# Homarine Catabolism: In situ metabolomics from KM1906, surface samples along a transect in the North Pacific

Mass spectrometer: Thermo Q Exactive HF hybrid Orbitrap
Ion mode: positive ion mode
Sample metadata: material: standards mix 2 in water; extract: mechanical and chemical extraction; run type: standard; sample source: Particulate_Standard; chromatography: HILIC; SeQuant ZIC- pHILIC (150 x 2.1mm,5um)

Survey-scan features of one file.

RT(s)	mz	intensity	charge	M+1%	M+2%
739	210.998	2.1e4	-	-	-
740	214.969	1.4e5	-	-	-
740	248.983	1.2e5	-	-	-
740	187.038	7.6e4	-	-	-
740	653.056	3.8e4	-	-	-
740	105.996	3.6e4	-	-	-
740	354.978	3.2e4	-	-	-
740	326.960	2.4e4	-	-	-
740	218.139	2.2e4	-	-	-
740	426.992	2.1e4	-	-	-
741	96.045	9.2e4	-	-	-
741	292.946	6.3e4	-	-	-
741	505.114	5.8e4	-	-	-
741	190.050	4.1e4	-	-	-
741	211.038	3.9e4	-	-	-
741	115.076	2.8e4	-	-	-
742	176.962	7.1e4	-	-	-
742	171.005	1.4e5	-	-	-
742	405.010	6.8e4	-	-	-
742	534.110	6.7e4	-	-	-
742	98.061	2.7e4	-	-	-
742	227.291	2.3e4	-	-	-
742	709.051	2.3e4	-	-	-
742	520.355	2.1e4	-	-	-
743	270.965	1.5e5	-	-	-
743	186.076	1.3e5	-	-	-
743	144.066	5.3e4	-	-	-
743	446.187	4.2e4	-	-	-
743	168.066	4.0e4	-	-	-
743	368.192	3.2e4	-	-	-
744	163.060	8.8e4	-	-	-
744	556.092	6.8e4	-	-	-
744	345.116	6.6e4	-	-	-
744	422.036	6.3e4	-	-	-
744	404.176	5.3e4	-	-	-
744	547.057	4.5e4	-	-	-
744	529.155	4.3e4	-	-	-
744	127.039	4.2e4	-	-	-
744	383.077	2.3e4	-	-	-
744	153.077	2.2e4	-	-	-
745	145.050	5.8e4	-	-	-
745	342.139	5.3e4	-	-	-
745	708.048	4.8e4	-	-	-
745	246.098	3.0e4	-	-	-
745	613.081	2.8e4	-	-	-
745	126.055	2.6e4	-	-	-
745	358.201	2.6e4	-	-	-
745	235.093	2.3e4	-	-	-
745	401.177	2.3e4	-	-	-
745	680.481	2.3e4	-	-	-
746	450.019	1.2e5	-	-	-
746	576.194	5.1e4	-	-	-
746	472.001	3.1e4	-	-	-
746	230.042	2.8e4	-	-	-
746	340.348	2.8e4	-	-	-
746	535.104	2.7e4	-	-	-
746	527.996	2.7e4	-	-	-
746	183.102	2.2e4	-	-	-
746	512.128	2.1e4	-	-	-
747	91.041	2.6e4	-	-	-
747	141.091	2.4e4	-	-	-
748	707.222	1.5e5	-	-	-
748	60.058	1.1e5	-	-	-
748	191.164	2.3e4	-	-	-
748	464.124	2.2e4	-	-	-
749	557.086	3.6e4	-	-	-
749	368.113	3.3e4	-	-	-
749	469.080	2.6e4	-	-	-
750	551.051	4.0e4	-	-	-
750	443.083	2.8e4	-	-	-
750	154.086	2.3e4	-	-	-
750	553.046	2.1e4	-	-	-
750	267.046	2.1e4	-	-	-
751	506.015	5.4e4	-	-	-
751	449.088	5.3e4	-	-	-
751	708.226	4.6e4	-	-	-
751	471.070	3.9e4	-	-	-
751	227.212	3.0e4	-	-	-
751	536.166	2.3e4	-	-	-
751	390.964	2.3e4	-	-	-
751	117.066	2.2e4	-	-	-
751	465.065	2.1e4	-	-	-
752	387.087	1.3e5	-	-	-
752	186.185	2.5e4	-	-	-
752	218.139	2.4e4	-	-	-
752	363.090	2.3e4	-	-	-
753	104.107	1.2e5	-	-	-
753	93.045	2.4e4	-	-	-
753	141.051	2.2e4	-	-	-
754	327.078	2.3e4	-	-	-
754	161.129	2.3e4	-	-	-
755	97.029	1.3e5	-	-	-
756	60.058	1.1e5	-	-	-
756	349.132	1.0e5	-	-	-
756	225.079	3.2e4	-	-	-
757	289.020	5.7e4	-	-	-
757	174.039	4.8e4	-	-	-
757	225.079	3.8e4	-	-	-
757	224.073	3.2e4	-	-	-
757	447.347	2.1e4	-	-	-
